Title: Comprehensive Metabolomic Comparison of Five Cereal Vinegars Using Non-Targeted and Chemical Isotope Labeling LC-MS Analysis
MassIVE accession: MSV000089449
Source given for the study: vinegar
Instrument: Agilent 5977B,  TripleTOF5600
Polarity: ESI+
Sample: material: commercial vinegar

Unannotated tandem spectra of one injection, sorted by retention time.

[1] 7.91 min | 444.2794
mass = [70.0669,72.0830,86.0964,157.0948,175.1088,183.1518,211.1414,225.1531,230.1292,234.1208,253.0027,260.1448,270.1794,288.1898,296.0967,327.2175,341.2319,341.2581,369.2448,398.1145,403.0887,444.2846]
height = [14.2,41.6,100.0,20.2,27.0,12.1,18.2,21.5,19.0,15.1,11.4,14.4,97.9,21.3,12.3,12.9,13.2,29.7,51.6,14.3,14.4,56.1]

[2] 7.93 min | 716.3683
mass = [201.1178,249.0978,250.0901,264.1013,267.1005,295.0975,296.0992,313.1094,314.1068,475.1826,505.2286,506.0982,506.2347,506.2708,524.2372]
height = [2.5,14.2,6.4,3.8,6.7,100.0,46.8,14.4,4.1,5.1,47.0,5.2,78.0,5.9,2.7]

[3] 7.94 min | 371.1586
mass = [73.0483,129.0563,133.0140,143.0435,154.0689,161.0582,176.0728,178.0866,178.9646,190.9955,205.0193,206.9995,207.0343,222.9319,248.9857,250.9647,265.0219,266.9999,268.9737,281.0529,285.0117,355.0698]
height = [30.3,9.9,6.0,4.9,4.3,15.9,9.2,31.9,5.7,10.7,5.3,3.9,8.4,12.7,21.6,49.5,13.0,100.0,7.3,16.5,4.6,41.1]

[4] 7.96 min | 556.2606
mass = [70.0671,72.0819,86.0947,156.0574,187.1087,215.1053,244.0811,245.1099,249.0883,312.1579,315.1409,346.1856,346.2004,348.1011,464.1292,510.2082,510.2257,538.2203,538.2792,556.2603]
height = [13.9,4.3,2.4,4.8,5.2,16.8,4.0,100.0,2.0,2.3,9.0,7.1,7.1,4.8,11.0,2.9,8.6,35.5,11.8,48.1]

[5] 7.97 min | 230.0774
mass = [56.0543,81.0369,112.0759,126.0896,140.0722,152.0281,154.0787,156.0848,171.0999,197.0880,212.1041,212.1220,214.0850,230.0787]
height = [4.5,10.8,6.3,57.2,21.3,29.6,22.3,30.0,7.8,16.8,78.6,34.9,61.4,100.0]

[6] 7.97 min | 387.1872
mass = [84.0464,129.0687,130.0521,131.0012,147.0747,162.0578,168.0609,177.0021,177.0184,181.0635,195.0770,241.0794,241.1166,242.1079,258.1035,295.0921,295.1818,309.0685,337.0640,341.0594,341.1387,387.1930]
height = [73.1,35.9,64.9,100.0,18.0,25.6,13.7,40.8,22.5,8.5,20.7,65.4,18.1,9.9,17.0,27.2,14.5,22.3,11.7,15.6,23.4,33.3]

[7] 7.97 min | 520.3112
mass = [70.0671,86.1001,98.0623,116.0695,126.0542,147.0737,167.1159,183.1499,195.1172,211.1465,213.1230,301.1350,308.1982,310.1748,405.2614,407.2279,520.3077]
height = [13.8,2.4,3.5,2.6,8.9,2.8,2.6,10.5,10.8,17.1,54.2,2.5,8.9,100.0,2.5,52.1,91.4]

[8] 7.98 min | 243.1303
mass = [70.0681,86.0984,89.0378,115.0543,128.0533,140.0488,152.0574,154.0620,154.0728,167.0651,168.0812,169.0729,173.1296,181.0780,182.0834,193.0779,194.0875,195.0919,205.0735,206.0842,207.0926,225.1012]
height = [5.4,2.3,2.2,8.2,2.1,8.3,2.9,2.6,2.5,18.1,7.2,2.8,3.4,8.6,8.6,3.6,2.7,100.0,9.1,15.2,7.2,5.5]

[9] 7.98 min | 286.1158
mass = [70.0686,72.0880,79.0562,91.0531,108.0437,108.0841,121.0618,130.0663,134.0862,141.0778,143.0822,158.0592,159.0841,167.0773,187.0851,226.1187,240.1034]
height = [5.0,2.5,5.3,4.3,3.1,4.6,6.5,25.4,5.2,10.6,3.6,48.5,7.5,5.8,100.0,2.2,6.9]

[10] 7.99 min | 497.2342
mass = [142.0711,168.0721,219.0183,247.0579,315.1147,326.1575,348.9944,350.0603,479.1576,479.1989,479.2549,497.2318]
height = [12.8,13.9,31.8,16.9,28.6,9.7,20.1,20.1,35.3,100.0,58.8,89.9]

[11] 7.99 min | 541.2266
mass = [86.0948,91.0579,116.0655,120.0824,169.0560,177.1004,190.0845,190.0947,199.1121,201.1245,208.0938,208.1091,281.1477,334.1409,334.1560,358.0973,393.9998,439.1675,460.1534,497.1381,523.1535,523.1987]
height = [25.4,10.4,17.7,53.9,14.2,65.5,45.2,33.9,15.4,15.5,67.0,15.8,27.5,45.0,15.0,10.3,21.7,34.4,11.7,48.7,37.5,100.0]

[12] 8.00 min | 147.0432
mass = [51.0227,51.0282,55.9365,63.0216,64.9278,65.0397,74.0167,75.0235,89.0379,91.0538,101.0358,119.0510,131.0584,145.0770,147.0452]
height = [2.8,3.8,41.3,6.3,8.5,70.7,13.6,9.1,2.5,100.0,2.6,15.8,21.1,3.2,9.6]

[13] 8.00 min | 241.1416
mass = [56.0577,86.0930,91.0513,107.0465,115.0542,132.0701,140.0506,141.0571,142.0797,162.0343,165.0199,168.0672,169.0753,171.1121,177.1034,179.0775,181.0868,195.0920,197.1031,198.0850,213.1070,241.1391]
height = [6.1,3.8,9.1,4.2,31.9,6.2,7.2,3.2,3.2,7.8,8.7,65.6,100.0,3.5,10.8,14.5,8.2,65.2,15.2,9.6,5.9,78.7]

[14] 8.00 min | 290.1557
mass = [56.9700,70.0711,91.0565,147.1009,151.1014,152.0818,153.0645,175.0987,184.0622,188.0934,188.1011,190.1217,193.1030,202.0845,202.1171,203.0002,205.0534,214.0883,218.0859,272.0869,272.1177,272.1247]
height = [20.4,22.6,42.9,32.7,44.2,44.4,16.7,86.3,24.4,24.7,30.8,68.2,100.0,12.8,19.2,73.7,19.3,13.2,13.3,14.8,22.2,22.2]

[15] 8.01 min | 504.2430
mass = [70.0673,86.0930,136.0752,138.0620,147.0992,230.0908,244.1272,256.0920,283.1213,301.1296,301.1524,320.1206,325.2051,347.1988,387.1986,387.2228,433.1932,433.2159,433.2358,442.2517,486.2129,504.2390]
height = [2.5,2.8,2.4,1.8,5.5,3.1,8.3,5.7,1.7,3.5,3.5,12.7,2.7,3.8,3.0,3.0,15.3,4.2,4.7,3.2,4.5,100.0]

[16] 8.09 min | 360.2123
mass = [70.0680,72.0822,84.0468,86.0977,102.0565,116.0689,120.0803,132.1012,148.0578,156.1046,185.1618,197.1297,201.1237,213.1254,213.1536,215.1412,217.1328,229.1187,243.1338,245.1316,247.1298,263.1386]
height = [45.7,100.0,13.9,50.5,15.1,5.4,19.5,16.0,6.4,8.4,23.9,36.3,98.3,25.0,5.1,8.6,17.9,52.5,56.1,20.2,6.2,52.8]

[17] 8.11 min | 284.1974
mass = [77.0420,84.0789,85.0394,86.0953,105.0362,112.0779,113.0324,113.1103,126.0945,141.1025,149.0595,178.0781,194.0839,196.1854,197.1687,200.0619,207.0739,219.0786,225.1595,242.1760,242.2021,284.2016]
height = [5.3,13.6,7.2,4.8,10.7,7.4,5.5,14.8,13.7,28.9,39.3,9.3,9.7,4.9,40.2,7.4,22.5,10.3,100.0,50.1,12.2,22.0]

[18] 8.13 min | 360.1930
mass = [55.0568,70.0670,72.0833,84.0468,86.0969,98.0610,116.0660,120.0830,126.0525,166.0881,185.1648,197.1284,201.1247,213.1216,213.1567,217.1324,229.1169,243.1341,245.1277,254.0757,263.1372,342.1340]
height = [3.6,77.5,19.9,5.3,28.9,4.2,2.9,15.0,5.8,6.9,15.3,9.2,13.0,20.5,3.0,17.4,12.3,12.0,7.9,5.0,100.0,3.3]

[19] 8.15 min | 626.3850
mass = [70.0676,72.0807,72.0843,143.1175,144.0967,169.0965,185.1653,213.1583,240.1382,244.1299,267.2072,270.1751,284.1959,312.2219,312.2357,315.1707,325.1220,383.2664,409.2389,414.2376,423.1169,626.3835]
height = [12.0,4.6,5.1,5.7,5.7,20.2,33.9,72.0,5.5,100.0,5.8,5.9,22.1,46.1,14.7,44.3,8.6,55.8,7.2,21.8,12.3,77.1]

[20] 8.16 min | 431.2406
mass = [70.0688,86.0985,116.0729,143.1192,152.1062,154.1230,156.0711,170.1161,171.1164,192.1062,198.1103,213.1250,215.1396,216.1241,220.1102,243.1294,283.0533,284.1763,387.1497,413.1079,413.1588,414.1613]
height = [3.7,10.2,2.3,3.1,7.7,4.9,2.6,35.5,2.1,2.2,10.0,10.0,5.0,100.0,3.2,3.3,2.7,8.0,4.1,3.2,3.2,3.2]

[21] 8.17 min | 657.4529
mass = [70.0649,169.1343,197.1289,231.1807,328.2255,329.2072,329.2345,330.2321,639.1957,639.2796,657.4628]
height = [4.8,32.7,30.2,2.4,100.0,2.4,2.9,2.3,3.2,2.4,3.3]

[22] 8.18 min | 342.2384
mass = [69.0724,70.0669,86.0983,116.0716,152.1060,199.1803,227.1726,229.1521,267.0216]
height = [9.3,27.3,100.0,57.2,4.0,69.3,21.4,9.8,2.3]

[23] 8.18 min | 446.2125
mass = [84.0842,86.0958,108.0783,130.0809,158.0587,168.0575,173.1269,178.0727,201.1345,202.0632,207.0406,253.1474,261.1449,263.1403,281.1394,294.0989,299.1460,302.1252,400.0807,428.1087,428.2299,446.2117]
height = [14.8,62.3,16.7,12.2,13.5,27.8,10.6,14.3,38.1,22.9,23.2,25.6,60.7,60.9,18.0,18.4,27.9,37.3,32.2,11.1,100.0,79.4]

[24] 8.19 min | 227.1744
mass = [55.0587,72.9374,86.0967,91.0534,97.9849,109.0736,127.0557,138.0899,139.0343,154.0614,167.0672,181.0786,181.0936,209.0666]
height = [10.1,20.9,7.6,13.0,2.7,8.5,3.1,9.6,6.4,43.8,21.0,100.0,21.9,15.7]

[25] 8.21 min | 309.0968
mass = [55.0200,69.0326,70.0677,79.0540,84.0804,89.0377,97.0304,117.0346,134.0335,135.0414,135.0461,138.0526,145.0303,146.0379,164.0665,177.0544,195.0664,195.1110,212.0922,249.1050,291.1585,309.0977]
height = [4.4,6.7,4.9,3.9,4.0,7.6,4.3,30.1,6.8,3.4,9.4,6.9,63.3,3.5,5.6,100.0,8.2,9.2,6.4,11.6,18.8,18.1]

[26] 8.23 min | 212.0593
mass = [56.9644,70.0674,71.9496,71.9580,81.9628,87.1000,97.9924,98.0576,99.0572,114.0936,138.1007,148.0757,164.0701,194.0997]
height = [13.9,34.7,11.7,3.9,12.5,12.9,100.0,4.6,9.2,19.7,48.8,8.4,5.9,12.9]

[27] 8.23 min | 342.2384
mass = [69.0711,70.0669,86.0981,116.0722,199.1803,227.1757,229.1559,278.1540]
height = [7.2,26.9,100.0,61.6,70.1,22.1,17.0,2.6]

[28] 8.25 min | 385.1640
mass = [97.9921,122.0289,124.0481,126.0252,166.0528,168.0686,212.0578,230.0692,272.0804,297.1496,341.1785,343.1558,367.1714,385.1679]
height = [31.1,2.2,2.0,4.2,8.7,35.3,100.0,12.7,5.8,12.0,2.9,3.8,2.6,53.0]

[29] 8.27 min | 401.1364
mass = [86.0986,110.0984,113.9647,144.1035,145.1050,182.0249,186.0586,199.0546,241.0637,243.0796,246.0409,258.1866,267.1212,269.1364,288.2014,309.1205,311.1420,313.1168,313.1620,314.0891,355.1339,359.1286]
height = [12.5,13.7,33.6,23.2,11.8,15.7,8.4,19.0,41.4,100.0,10.3,9.1,11.5,9.4,9.6,14.9,64.1,28.6,23.6,8.0,8.5,15.5]

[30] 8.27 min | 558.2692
mass = [97.9924,168.0701,212.0603,230.0697,272.0804,297.1488,343.1525,385.1656]
height = [3.8,14.0,65.1,6.8,5.0,9.1,4.7,100.0]

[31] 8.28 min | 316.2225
mass = [55.0560,72.0806,72.0847,79.0520,84.0835,86.0951,97.9891,122.0617,150.0593,166.0708,168.0643,183.1057,185.1633,212.0608,226.0792,238.1228,252.1041,299.1580]
height = [5.3,30.5,6.1,31.9,26.3,100.0,21.3,31.8,17.6,37.0,83.8,19.4,53.8,52.3,21.6,44.4,11.4,12.4]

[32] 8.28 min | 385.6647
mass = [72.0861,84.0427,86.1006,97.9912,122.0281,124.0456,126.0242,128.0700,166.0530,168.0691,182.1598,211.1411,212.0592,213.0576,230.0713,231.0804,248.0924,272.0800,297.1427,343.1683]
height = [2.1,2.0,2.6,37.0,2.7,2.3,6.6,3.2,6.5,36.1,2.2,5.0,100.0,5.0,16.3,5.6,2.6,8.0,10.8,3.0]

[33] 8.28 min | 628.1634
mass = [155.0848,212.0552,212.0639,213.0666,230.0636,260.1126,287.1375,298.1471,328.2352,340.1905,364.2240,385.1686,386.1650,393.0588,454.1935,455.0427,455.0617,455.1088,455.1570,455.1847,473.0630,592.2232]
height = [10.8,20.5,22.1,11.1,9.9,10.5,11.0,18.7,19.6,12.0,16.5,72.3,100.0,17.2,13.8,23.1,62.4,41.6,18.5,87.8,14.1,21.1]

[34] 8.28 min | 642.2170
mass = [199.0571,241.0639,251.0938,267.0791,269.0997,296.0403,303.1386,310.1337,364.2146,367.1566,371.1703,381.1734,400.1283,400.1522,425.1367,451.1577,454.2520,469.1233,469.1468,469.1678,469.2272,469.2495]
height = [20.2,44.6,17.3,22.3,17.9,29.3,24.6,80.1,20.9,43.1,39.6,20.7,100.0,25.4,25.5,22.5,33.8,25.8,82.9,43.8,27.1,37.6]

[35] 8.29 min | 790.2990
mass = [283.1339,290.0078,322.1748,344.0204,360.1883,403.0684,444.1126,444.1750,445.0793,445.1028,530.1599,548.2653,573.1809,573.2063,612.1968,616.2050,617.1320,617.2053,617.3038,618.2070,746.2733,790.3029]
height = [15.4,11.1,10.5,54.5,21.6,12.7,6.9,6.9,24.0,36.6,9.4,7.6,8.0,23.8,6.0,6.1,12.1,100.0,10.1,16.2,8.9,27.3]

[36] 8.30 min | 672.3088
mass = [301.0870,301.1593,302.0992,363.1582,372.1841,429.1311,454.1543,455.1804,457.1487,499.1112,499.1456,499.1683,499.1953,499.2288,512.1828,541.1704,612.1723,654.2166,654.2509,654.2744,654.3231,672.3141]
height = [13.7,18.3,13.8,20.1,15.8,16.4,16.9,16.9,16.9,70.8,49.6,11.8,100.0,89.7,12.0,12.3,19.6,67.6,40.5,20.3,33.8,90.4]

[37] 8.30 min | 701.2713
mass = [231.0666,249.0795,337.0511,355.1267,360.1872,362.1667,380.2316,399.1256,422.1735,423.1197,464.1744,466.1659,510.1036,510.1540,528.0834,528.1233,528.1597,528.1939,570.1823,683.2222,683.2966,701.2612]
height = [7.9,11.8,10.2,7.9,42.7,100.0,18.2,6.7,15.8,8.6,7.2,16.2,8.8,65.0,20.4,7.7,64.4,18.7,15.9,25.6,8.7,30.6]

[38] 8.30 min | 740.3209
mass = [177.0560,265.0293,281.0150,309.0978,322.1794,392.1248,394.0723,394.1294,399.2666,436.1146,441.1430,466.1453,498.1761,523.1744,549.0916,567.1287,567.1594,567.1933,567.2110,567.2275,567.2559,740.3244]
height = [43.7,23.7,31.4,74.1,16.1,21.3,35.6,17.8,25.1,21.2,33.9,31.0,24.8,33.6,16.8,51.3,37.8,24.6,39.7,100.0,46.8,63.2]

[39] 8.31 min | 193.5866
mass = [54.9881,54.9936,56.9671,71.9545,77.0395,81.9614,81.9964,86.0932,96.9922,97.9890,98.0584,98.9899,105.0648,122.0296,124.0408,166.0493,168.0658]
height = [10.1,4.0,17.8,7.7,6.4,33.5,9.8,8.4,3.6,100.0,7.2,7.2,3.7,18.0,6.1,16.3,7.0]

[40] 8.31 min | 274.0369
mass = [69.0727,70.9570,72.9385,77.0417,86.0991,113.9671,136.0759,158.0606,168.0722,171.0372,182.0339,184.0789,186.0582,188.0417,201.0387,201.0488,201.1126,202.1005,212.0561,214.0861,232.0294,257.1443]
height = [17.6,17.8,16.0,12.4,100.0,45.1,16.4,29.5,12.2,18.4,19.0,19.1,16.0,67.6,66.6,99.9,26.6,13.4,41.0,34.4,28.6,22.6]

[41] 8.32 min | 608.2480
mass = [166.0884,168.0637,168.0685,176.0367,177.0530,212.0623,218.0475,262.0444,288.0869,309.0900,331.1422,333.1464,371.1711,385.1652,394.1275,413.1614,435.1415,435.1600,435.2180,436.1164,441.1277,590.2816]
height = [5.6,21.4,3.7,13.3,44.7,40.8,8.5,7.0,4.9,17.7,20.9,10.5,5.5,63.5,8.6,11.7,100.0,49.2,21.0,12.0,9.1,14.0]

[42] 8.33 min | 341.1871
mass = [70.0680,71.0693,84.0462,85.0495,86.0971,87.0996,132.1019,133.1068,144.1021,152.0559,166.0502,181.1005,182.0964,194.0705,209.0938,210.0865,210.0985,242.1515,253.0847,323.1458,323.1747,341.1917]
height = [100.0,21.7,23.6,7.3,16.6,13.0,25.1,22.9,9.5,15.9,7.7,42.7,36.0,13.8,38.7,21.6,21.6,12.3,9.5,14.3,14.3,20.2]

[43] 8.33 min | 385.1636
mass = [84.0448,86.0986,96.9958,97.9919,108.0119,124.0085,124.0440,142.0552,159.1132,166.0530,168.0706,182.0839,212.0594,226.1158,230.0684,272.0789,297.1444,297.1626,326.0966,339.1467,343.1500,385.1635]
height = [2.8,3.2,3.2,33.8,3.9,4.1,5.2,2.9,4.7,7.3,34.0,4.2,100.0,4.4,10.7,4.1,5.9,5.3,3.4,2.8,8.0,83.5]

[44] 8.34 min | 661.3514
mass = [72.0803,120.0789,120.0887,157.0902,166.0853,177.1075,223.0938,223.1088,223.1207,277.1619,322.1599,322.1799,344.1250,361.1096,407.1551,419.1786,435.1533,488.1631,488.1896,643.2418,643.2650,643.3187]
height = [4.3,12.1,3.7,16.0,47.9,3.4,10.1,25.3,12.7,5.6,15.2,100.0,3.1,12.9,10.3,6.9,7.1,28.1,11.2,8.6,4.3,12.9]

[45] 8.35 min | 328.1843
mass = [70.0668,72.0828,86.0975,98.9823,137.0382,153.0741,154.9648,169.1329,173.0900,183.1472,193.0259,197.1302,211.1436,221.0858,231.1658,254.1212,254.1646,265.0858,266.1024,282.0963,310.1528,328.1853]
height = [100.0,5.2,14.6,4.3,3.4,3.6,5.4,8.9,9.9,78.7,4.0,7.1,23.5,10.7,13.7,12.0,4.6,4.7,4.7,4.8,8.9,9.8]

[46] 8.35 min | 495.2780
mass = [72.0813,72.0879,120.0801,124.0703,129.1054,136.0718,149.0634,157.0975,166.0865,177.0988,186.0420,213.1158,214.1182,223.1013,223.1085,241.0722,296.1295,304.1660,322.1724,352.1521,477.1840,495.2844]
height = [13.7,4.1,24.4,4.0,5.5,2.8,4.4,20.4,63.2,24.0,6.6,5.3,5.3,27.0,32.1,3.7,6.2,6.3,100.0,4.5,10.5,25.4]

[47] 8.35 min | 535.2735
mass = [86.0937,221.0900,243.1330,249.0900,316.1741,326.0518,362.1077,362.1650,367.2007,387.1707,464.2408,464.2572,517.1537,535.2802]
height = [4.1,2.8,3.0,15.5,4.5,2.3,10.9,99.7,10.9,3.7,19.7,8.2,4.3,100.0]

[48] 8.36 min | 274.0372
mass = [55.9394,74.0211,77.0433,86.1003,98.0648,100.0735,103.0523,111.0453,113.0600,113.9679,127.9802,141.9964,159.0683,168.0768,170.0954,171.0271,173.0559,186.1079,188.0410,201.0467,217.0721]
height = [10.5,4.0,16.5,41.5,14.0,28.2,19.1,9.9,7.5,5.0,5.3,5.6,53.4,48.8,6.1,30.7,34.0,19.2,32.2,100.0,27.7]

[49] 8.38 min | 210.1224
mass = [53.0422,91.0520,115.0545,116.0482,128.0553,130.0718,132.0879,139.0533,141.0708,164.0658,164.1001,167.0732,169.0918,180.0898,182.0839,182.0998,192.0831,193.0883,194.0959,195.0965,195.1068,210.1249]
height = [3.3,3.2,2.4,4.8,8.9,3.8,10.3,5.3,9.3,8.6,5.7,11.5,8.7,6.0,6.0,6.8,13.9,12.4,100.0,9.4,21.1,86.0]

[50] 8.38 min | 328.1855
mass = [65.0381,69.0720,70.0672,72.0779,86.0981,97.9970,98.0508,116.0751,128.1192,145.0285,168.0732,169.1259,173.0867,176.0878,183.1482,194.0714,196.0770,197.1317,211.1414,282.0750,284.1385,310.1658]
height = [6.3,8.1,100.0,5.0,43.5,7.8,5.8,5.3,6.7,4.7,7.6,17.9,32.3,5.2,39.8,19.1,5.5,5.5,11.4,6.6,13.2,10.4]

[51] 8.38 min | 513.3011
mass = [70.0691,86.0991,127.0883,127.0972,132.1008,155.0813,181.0919,187.1067,200.0852,222.0952,235.0970,244.1262,277.0936,299.2182,321.0678,322.0822,340.1812,357.2179,367.1811,367.2079,495.2951,513.2950]
height = [11.7,6.8,10.3,4.2,4.2,12.9,10.9,27.1,4.2,4.4,4.5,22.5,4.9,7.0,8.6,4.0,5.4,7.0,8.5,4.2,27.1,100.0]

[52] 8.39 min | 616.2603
mass = [70.0681,116.0727,136.0763,195.0773,233.1275,245.1363,248.1372,255.0949,261.1213,338.1411,338.1617,360.1934,367.1106,376.1722,376.1968,391.1617,473.1935,473.2221,501.1977,501.2251,598.2232,616.2549]
height = [23.1,19.7,6.5,4.6,68.2,8.7,3.5,12.4,31.3,62.7,6.1,6.3,6.4,20.4,10.7,4.4,7.2,26.5,70.6,5.0,8.1,100.0]

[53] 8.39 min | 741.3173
mass = [110.0718,120.0825,156.0770,235.1153,235.1311,253.1273,271.1227,309.0850,342.1224,342.2268,489.1986,503.1242,723.3079,738.9302,741.3102]
height = [2.1,3.5,5.9,7.9,1.8,14.4,2.0,2.8,0.7,2.2,1.7,3.5,8.5,1.1,100.0]

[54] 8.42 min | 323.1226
mass = [70.0699,72.0829,103.0527,114.0531,116.0675,133.0791,136.0735,144.9937,157.0722,161.0735,162.0465,167.0894,178.0841,199.0097,202.0042,203.0763,215.9963,219.0905,224.1040,263.1180,305.0724,323.1259]
height = [9.1,5.2,9.4,6.6,18.3,7.1,7.2,5.6,14.5,15.7,5.9,8.0,10.3,6.5,4.4,11.0,4.5,6.9,17.3,5.0,8.1,100.0]

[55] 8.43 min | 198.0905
mass = [84.0474,115.0528,127.0530,128.0605,139.0524,140.0527,141.0694,143.0738,152.0629,153.0722,154.0655,155.0752,166.0632,167.0755,168.0731,168.0826,180.0749,180.0841,182.0588,183.0664,196.0762,198.0890]
height = [3.5,5.5,15.3,13.4,4.3,4.1,8.7,3.1,21.9,16.7,15.4,7.2,5.5,8.9,3.3,7.8,3.5,2.9,4.6,14.2,24.9,100.0]

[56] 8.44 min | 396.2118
mass = [70.0642,91.0567,119.0515,126.0903,135.0668,136.0743,154.0849,182.9846,188.1336,192.1031,210.9855,224.9996,233.1488,237.0615,237.1214,252.9959,263.0457,265.1194,295.0352,337.0502,355.0528,378.1984]
height = [19.9,29.4,18.1,16.0,16.6,64.8,41.2,19.3,19.5,79.0,25.9,21.4,27.2,21.9,32.9,18.9,42.3,38.6,20.4,100.0,49.2,27.7]

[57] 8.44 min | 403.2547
mass = [72.0800,86.0990,148.0840,171.1129,172.1010,173.1265,187.0997,201.1325,203.1383,215.1068,215.1301,226.1580,272.1088,272.1651,288.1646,290.1769,296.2021,297.1710,385.1241,385.1379,385.2522,386.1994]
height = [30.7,100.0,28.1,22.7,15.2,83.5,29.7,20.5,53.6,17.0,33.9,23.9,14.3,21.5,14.7,14.8,19.9,19.9,17.0,22.7,34.1,17.1]

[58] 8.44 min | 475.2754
mass = [70.0673,84.0428,86.0979,142.1231,143.1185,148.0630,152.1073,169.1332,187.1451,196.1046,197.1343,202.0803,215.1276,215.1447,227.1332,249.1007,261.1403,310.2102,347.0948,362.1769,457.2834,475.2699]
height = [10.6,8.5,74.7,23.0,9.5,27.5,11.5,15.5,63.3,7.4,38.2,7.6,11.7,45.8,8.0,21.0,100.0,16.4,7.4,24.0,11.4,52.1]

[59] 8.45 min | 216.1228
mass = [53.0434,56.9671,56.9732,68.0524,77.0424,81.0334,84.9596,109.0311,121.0680,127.0550,141.0695,152.0591,155.0744,159.0726,174.0830,182.0685,183.0773,197.0800,198.0927,198.1058,198.1211,216.1192]
height = [22.5,14.4,10.8,11.8,16.7,25.7,35.1,29.8,26.2,10.7,17.0,29.3,29.6,6.0,37.7,12.8,25.8,33.4,100.0,50.2,26.8,31.5]

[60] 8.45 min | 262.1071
mass = [56.9705,69.0767,70.0637,77.0411,95.0644,115.0574,132.0780,144.0807,158.0934,160.0768,161.0861,163.0495,187.1015,190.0833,200.0721,216.0563,216.0677,216.0996,234.1024,244.0448,244.1031,262.1107]
height = [10.0,27.6,16.7,11.7,13.0,35.6,38.1,23.9,25.0,100.0,75.8,17.0,18.2,54.3,9.4,19.5,48.8,78.1,40.6,62.2,62.2,91.3]

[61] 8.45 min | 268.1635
mass = [97.0749,109.0773,110.0828,126.0505,136.0709,137.0756,147.0442,153.0251,170.0778,183.0820,194.0922,194.1065,195.1097,198.1186,206.0765,207.0929,208.1060,220.1039,222.1111,222.1568,250.1173,250.1468]
height = [35.1,56.9,23.0,12.3,25.6,20.9,13.3,13.6,14.3,29.7,55.4,39.8,19.2,30.9,11.8,57.2,11.9,18.3,36.8,100.0,43.4,13.0]

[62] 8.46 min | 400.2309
mass = [69.0694,70.0677,72.0787,84.0464,86.0978,87.1010,98.0998,101.0818,116.0674,138.0932,144.1016,168.0644,183.1116,184.1191,187.0996,189.1213,190.1241,211.1096,212.1075,257.1880,285.1856,382.1288]
height = [6.8,6.1,4.7,8.0,42.6,23.1,7.8,4.4,6.6,4.1,100.0,6.1,12.7,13.5,7.2,16.9,6.5,8.5,8.1,40.1,4.4,4.6]

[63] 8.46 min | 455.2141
mass = [70.0672,115.0832,116.0692,159.0788,166.0819,197.1241,199.1100,199.1489,226.1199,227.1003,227.1362,229.1539,231.0947,245.1118,252.0595,280.1660,339.1827,339.1986,340.1867,340.2053,340.2156,437.1815]
height = [56.2,9.3,16.4,11.0,21.1,9.2,71.9,9.2,59.0,100.0,9.9,9.9,53.0,17.1,10.4,16.4,20.1,20.1,44.2,22.1,24.1,77.4]
